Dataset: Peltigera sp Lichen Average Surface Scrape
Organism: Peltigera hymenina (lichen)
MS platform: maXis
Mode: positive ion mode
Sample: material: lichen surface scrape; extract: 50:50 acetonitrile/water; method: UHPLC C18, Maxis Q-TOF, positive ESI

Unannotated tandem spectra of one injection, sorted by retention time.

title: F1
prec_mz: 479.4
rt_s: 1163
x: [59.5,114.6,125.1,154.6,156.8,171.0,173.0,217.1,219.1,225.1,315.2,321.3,345.9,346.0,370.3,389.6,418.1,421.4,441.3,454.4,461.4,462.4,463.4,464.4,476.2,477.4,479.3,479.4]
intensity: [5,5,6,5,5,6,5,7,5,8,5,13,5,5,5,5,5,13,13,5,38,11,8,5,5,7,15,100]

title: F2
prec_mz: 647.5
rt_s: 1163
x: [91.0,98.9,110.4,173.1,209.6,217.1,220.1,227.0,306.9,309.0,319.1,355.1,362.9,378.9,380.2,393.2,442.9,443.9,481.3,495.9,514.6,519.4,583.2,631.5,644.5,645.5,647.5,647.6]
intensity: [7,7,6,8,7,7,7,17,7,8,6,6,11,11,7,6,9,7,6,7,8,7,7,7,7,7,100,11]

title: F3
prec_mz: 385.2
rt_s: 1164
x: [48.7,78.3,84.6,134.1,147.1,173.3,185.0,213.2,238.9,252.9,254.7,273.0,295.7,302.6,315.1,317.2,317.9,323.3,325.0,333.3,343.6,352.2,366.7,376.7,383.2,383.3,383.3,385.2]
intensity: [6,8,9,7,6,6,7,6,8,6,6,7,6,6,9,7,7,8,6,6,6,6,7,7,6,12,13,100]

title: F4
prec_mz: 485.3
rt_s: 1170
x: [129.0,181.1,184.9,191.3,203.1,205.3,213.0,217.1,233.0,233.2,321.3,349.2,351.7,362.8,397.9,407.6,420.9,441.3,442.3,443.3,447.3,482.5,482.8,483.3,483.3,483.4,483.8,485.3]
intensity: [8,8,9,9,8,9,8,10,8,10,10,8,11,11,11,9,9,12,18,10,9,8,9,14,9,9,8,100]

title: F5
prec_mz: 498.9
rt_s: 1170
x: [68.9,134.2,159.0,171.3,174.5,184.9,223.1,226.9,228.0,229.0,246.6,294.9,296.0,305.2,317.2,343.1,355.3,362.9,429.3,430.9,433.7,438.2,438.3,455.3,496.3,496.8,497.3,497.4]
intensity: [7,8,24,7,7,7,7,100,8,7,6,7,7,7,7,7,7,31,7,7,7,7,7,7,7,13,7,9]

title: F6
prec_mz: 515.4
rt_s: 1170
x: [151.4,159.0,184.9,227.0,231.7,283.2,295.1,311.9,338.0,362.2,379.9,380.9,403.3,430.3,451.1,457.2,458.3,485.4,495.4,496.4,499.3,511.8,512.4,513.3,513.3,513.4,515.4,515.4]
intensity: [7,8,12,15,7,7,9,8,9,7,7,8,8,8,8,8,8,7,7,8,9,9,7,7,10,21,57,100]

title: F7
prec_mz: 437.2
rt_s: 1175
x: [108.1,134.1,145.5,171.0,227.0,234.0,239.0,300.5,301.0,305.2,321.3,332.8,340.3,340.4,353.9,357.4,358.3,368.2,371.2,375.4,421.4,434.3,435.2,437.2,437.4,437.4,437.5,437.5]
intensity: [10,8,10,8,7,8,12,7,8,9,8,7,7,7,7,21,9,7,15,8,8,8,7,100,7,7,8,9]

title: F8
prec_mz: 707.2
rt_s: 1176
x: [144.1,159.0,209.1,216.9,227.0,271.0,301.2,329.2,362.9,371.2,383.1,391.2,407.0,419.1,430.9,432.9,441.3,531.4,547.4,570.3,611.4,672.9,673.9,688.7,705.5,705.5,705.6,707.2]
intensity: [10,25,9,9,25,11,9,9,11,9,10,11,9,10,15,11,16,9,10,9,10,9,10,13,31,18,11,100]

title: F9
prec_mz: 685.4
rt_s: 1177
x: [102.0,124.8,147.1,198.0,226.9,228.9,239.1,268.0,297.1,337.9,343.2,348.2,362.9,376.3,442.3,446.1,469.9,512.4,515.7,553.8,605.0,648.8,650.4,651.4,655.5,683.4,683.6,685.4]
intensity: [7,7,8,7,14,7,7,7,7,8,8,7,9,8,8,7,7,9,9,8,10,9,14,9,9,13,7,100]

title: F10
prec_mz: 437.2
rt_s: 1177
x: [91.1,98.1,124.4,137.8,151.1,159.0,224.0,226.9,227.1,245.2,283.3,299.6,301.3,308.4,315.3,333.9,355.7,358.4,367.2,367.3,371.2,375.4,381.3,416.3,421.4,435.2,437.2,437.3]
intensity: [9,9,10,11,9,9,10,8,9,8,8,8,8,8,11,10,9,16,12,10,23,9,10,10,11,9,100,11]

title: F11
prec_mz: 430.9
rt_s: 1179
x: [53.4,68.9,97.7,106.5,119.8,121.1,122.1,159.0,167.8,172.8,227.0,228.0,251.1,273.8,293.1,311.3,312.3,315.2,332.3,333.3,361.2,428.3,428.4,429.2,429.3,429.3,429.3,431.3]
intensity: [8,7,7,8,7,10,8,38,7,6,100,8,8,9,7,8,8,8,8,8,7,9,8,7,15,10,17,7]

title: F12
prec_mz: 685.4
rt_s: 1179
x: [113.1,164.9,205.1,227.0,271.9,276.9,362.9,364.9,378.0,428.3,430.1,431.1,489.3,499.0,621.4,623.0,639.0,640.9,650.4,650.9,667.5,677.7,682.6,682.9,683.4,683.6,685.4,685.6]
intensity: [9,8,9,20,9,9,8,9,10,8,8,9,10,8,8,9,8,9,9,8,9,8,8,9,21,10,100,11]
